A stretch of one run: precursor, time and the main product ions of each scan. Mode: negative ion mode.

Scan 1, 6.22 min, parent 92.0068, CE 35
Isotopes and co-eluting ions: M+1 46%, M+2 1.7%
strong (>30%): 50.3316 54.3466 56.8727 63.3048 74.1790 75.8358 75.9035 85.4961

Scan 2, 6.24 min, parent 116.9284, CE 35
strong (>30%): 99.9255 116.9282
medium (5-30%): 73.0292
weak (<5%): 71.0501 100.9257

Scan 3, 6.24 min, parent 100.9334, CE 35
strong (>30%): 50.1865 50.6056 57.0344 65.8771 100.9334

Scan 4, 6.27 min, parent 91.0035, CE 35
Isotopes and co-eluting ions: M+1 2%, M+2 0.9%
strong (>30%): 54.1339 55.4833 74.3363 75.3742 75.6409 77.1162 77.4823 83.9045

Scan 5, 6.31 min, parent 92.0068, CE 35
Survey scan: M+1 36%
strong (>30%): 90.6469

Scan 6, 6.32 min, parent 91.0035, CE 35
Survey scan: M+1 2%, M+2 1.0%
strong (>30%): 51.3603 69.0355 70.4073 86.1645 86.6455

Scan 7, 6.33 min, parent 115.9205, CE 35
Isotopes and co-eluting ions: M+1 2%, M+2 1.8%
strong (>30%): 99.9255 115.9204
medium (5-30%): 72.0452 97.9311 101.9488

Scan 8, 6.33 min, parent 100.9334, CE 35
strong (>30%): 50.0484 57.0343 74.0569 100.9333

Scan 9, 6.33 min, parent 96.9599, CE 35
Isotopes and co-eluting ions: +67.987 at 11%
strong (>30%): 78.9587 79.9570 96.9598
weak (<5%): 62.9665

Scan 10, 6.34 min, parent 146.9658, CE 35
strong (>30%): 61.9881
weak (<5%): 57.5277 61.2655 64.8686 70.8244 74.3133 74.8709 82.3376 101.0240 102.9318 106.7853 128.4567

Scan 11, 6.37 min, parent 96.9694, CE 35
strong (>30%): 78.9587 79.9570
weak (<5%): 57.8990 61.0339 71.8878

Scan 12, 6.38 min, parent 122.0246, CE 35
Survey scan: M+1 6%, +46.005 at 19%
strong (>30%): 61.9881 66.0347 92.0265 94.0295 122.0244

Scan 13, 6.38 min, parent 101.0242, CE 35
strong (>30%): 57.0343 71.9924 83.9306 87.9642

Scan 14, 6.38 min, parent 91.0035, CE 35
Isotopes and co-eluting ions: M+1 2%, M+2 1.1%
strong (>30%): 51.8207 53.8090 56.1859 58.2522 59.7282 63.1242 65.5975 72.8042 77.3531 85.6424 86.7183

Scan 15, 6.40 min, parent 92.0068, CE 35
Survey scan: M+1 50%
strong (>30%): 50.2197 53.2527 61.2747 78.0157 81.7778 85.9542

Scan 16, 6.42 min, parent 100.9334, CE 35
strong (>30%): 82.0254 83.9307 100.9333

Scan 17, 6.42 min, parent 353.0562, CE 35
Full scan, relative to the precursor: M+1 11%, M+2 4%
strong (>30%): 61.9881
weak (<5%): 173.5357

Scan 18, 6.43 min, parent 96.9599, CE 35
strong (>30%): 78.9587 79.9570 96.9598
weak (<5%): 67.4622 84.3304 86.1466

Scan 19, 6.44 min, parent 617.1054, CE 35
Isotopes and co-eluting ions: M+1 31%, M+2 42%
strong (>30%): 290.0602
medium (5-30%): 134.0608 226.0983
weak (<5%): 63.0918 135.0560 173.0017 210.1034 326.0364

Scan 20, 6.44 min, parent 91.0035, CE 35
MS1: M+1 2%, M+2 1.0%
strong (>30%): 57.3519 70.0761

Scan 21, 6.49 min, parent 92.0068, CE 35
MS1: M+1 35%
strong (>30%): 61.9639 66.0346 66.9792 85.0421

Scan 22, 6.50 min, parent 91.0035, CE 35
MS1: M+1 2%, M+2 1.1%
strong (>30%): 50.9538 58.6705 59.8241 77.3165 78.4283

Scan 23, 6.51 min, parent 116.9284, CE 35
strong (>30%): 99.9255 116.9282
medium (5-30%): 73.0292
weak (<5%): 59.0136 71.0499 100.9256

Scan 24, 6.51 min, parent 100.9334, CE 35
strong (>30%): 57.0342 76.0439 83.9305 94.0414 100.9333

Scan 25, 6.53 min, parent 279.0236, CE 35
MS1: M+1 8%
strong (>30%): 107.0373 150.0558 194.0456
medium (5-30%): 61.9881 108.0452
weak (<5%): 50.9568 81.9028 81.9294 86.9560 199.0315 205.9264 219.2055 234.2932 264.7475

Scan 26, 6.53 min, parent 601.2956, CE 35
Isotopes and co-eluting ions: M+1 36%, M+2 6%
strong (>30%): 76.9416 91.9389 113.0353 128.0348 130.0619 134.1771 141.9671 149.9745 149.9840 149.9923 150.0015 150.0099 186.1249 194.0455 212.0405 225.1358 243.1458 357.1890 486.2327 519.8806 601.2936
medium (5-30%): 96.1304

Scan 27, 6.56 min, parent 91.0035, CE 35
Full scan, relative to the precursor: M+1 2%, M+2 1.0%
strong (>30%): 50.2392 51.4725 54.0075 58.6698 58.7035 58.7060 62.1371 65.3937

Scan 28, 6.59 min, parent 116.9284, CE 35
strong (>30%): 99.9255 116.9282
medium (5-30%): 73.0292
weak (<5%): 71.0500 100.9256

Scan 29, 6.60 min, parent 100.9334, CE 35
strong (>30%): 57.0344 70.0827 84.9802 100.9333

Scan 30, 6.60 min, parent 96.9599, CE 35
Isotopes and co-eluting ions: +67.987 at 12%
strong (>30%): 78.9587 79.9571 96.9598
weak (<5%): 75.0044

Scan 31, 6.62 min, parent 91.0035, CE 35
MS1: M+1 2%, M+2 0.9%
strong (>30%): 53.9896 53.9970 55.0659 55.0730 56.0215 58.9205 59.0589 61.9587 62.0565 63.0147 65.9986 66.0010 68.0278 71.0224 74.0339 75.9162 80.1143 82.0694 83.8743

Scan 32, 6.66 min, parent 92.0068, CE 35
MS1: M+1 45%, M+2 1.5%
strong (>30%): 50.3536 55.7341 60.8555 66.9429 67.1301 71.4042 75.5898

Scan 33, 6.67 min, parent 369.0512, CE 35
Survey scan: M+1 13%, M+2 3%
strong (>30%): 61.9881
weak (<5%): 96.9693

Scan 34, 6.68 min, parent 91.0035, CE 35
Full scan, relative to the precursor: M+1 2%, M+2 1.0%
strong (>30%): 51.3708 56.2901 65.7919 84.1984

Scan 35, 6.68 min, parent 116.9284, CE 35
strong (>30%): 99.9255 116.9282
medium (5-30%): 73.0292
weak (<5%): 71.0499 100.9258

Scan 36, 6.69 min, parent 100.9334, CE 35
strong (>30%): 59.0728 60.0856 75.9714 100.9333

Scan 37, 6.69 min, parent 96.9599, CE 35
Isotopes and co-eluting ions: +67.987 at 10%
strong (>30%): 78.9588 79.9571 96.9598
weak (<5%): 56.9952 78.0191

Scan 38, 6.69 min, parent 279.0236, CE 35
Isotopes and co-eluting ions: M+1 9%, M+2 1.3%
strong (>30%): 107.0374 150.0557 194.0456
medium (5-30%): 61.9880 108.0452
weak (<5%): 61.9220 96.0701 178.0304

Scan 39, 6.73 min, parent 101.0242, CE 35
strong (>30%): 53.7942 54.1609 56.8763 56.9487 65.6815 66.6071 83.9305

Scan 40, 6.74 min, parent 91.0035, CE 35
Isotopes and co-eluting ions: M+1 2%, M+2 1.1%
strong (>30%): 55.0538 58.8517 61.2650 64.0044 79.8601 84.5741 85.9550

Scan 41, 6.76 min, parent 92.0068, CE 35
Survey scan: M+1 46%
strong (>30%): 52.5107 54.6668 57.3574 62.5397 75.2200 80.1453

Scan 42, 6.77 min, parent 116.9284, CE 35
strong (>30%): 99.9255 116.9282
medium (5-30%): 73.0291
weak (<5%): 71.0501 100.9256

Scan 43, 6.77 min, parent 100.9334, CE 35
strong (>30%): 59.9791 83.9306 86.9572 100.9334

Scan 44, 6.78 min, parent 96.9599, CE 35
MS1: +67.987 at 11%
strong (>30%): 78.9587 79.9571 96.9598
weak (<5%): 53.9338

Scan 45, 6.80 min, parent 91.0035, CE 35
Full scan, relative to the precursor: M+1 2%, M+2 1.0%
strong (>30%): 58.8374 62.7465 73.6110 86.2183

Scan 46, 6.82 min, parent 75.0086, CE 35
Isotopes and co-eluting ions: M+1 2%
strong (>30%): 75.0085
medium (5-30%): 75.0107

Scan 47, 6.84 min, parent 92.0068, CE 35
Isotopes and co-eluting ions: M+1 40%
strong (>30%): 70.9761 83.4084 86.8484

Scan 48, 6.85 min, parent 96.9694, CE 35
strong (>30%): 78.9587 79.9571
weak (<5%): 84.8762

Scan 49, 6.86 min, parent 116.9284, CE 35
strong (>30%): 99.9255 116.9282
medium (5-30%): 73.0292
weak (<5%): 71.0499 100.9258

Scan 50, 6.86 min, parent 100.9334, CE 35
strong (>30%): 57.0344 58.9212 83.9306 100.9337

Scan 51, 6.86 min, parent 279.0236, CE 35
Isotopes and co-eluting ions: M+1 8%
strong (>30%): 107.0373 150.0557 194.0455
medium (5-30%): 108.0452
weak (<5%): 61.9879 235.7811

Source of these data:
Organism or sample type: Homo sapiens
Instrument: Thermo Fusion Tribrid Orbitrap
Material: colon biopsy
Clinical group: ulcerative colitis
Treatment: before FMT-AID
Sample: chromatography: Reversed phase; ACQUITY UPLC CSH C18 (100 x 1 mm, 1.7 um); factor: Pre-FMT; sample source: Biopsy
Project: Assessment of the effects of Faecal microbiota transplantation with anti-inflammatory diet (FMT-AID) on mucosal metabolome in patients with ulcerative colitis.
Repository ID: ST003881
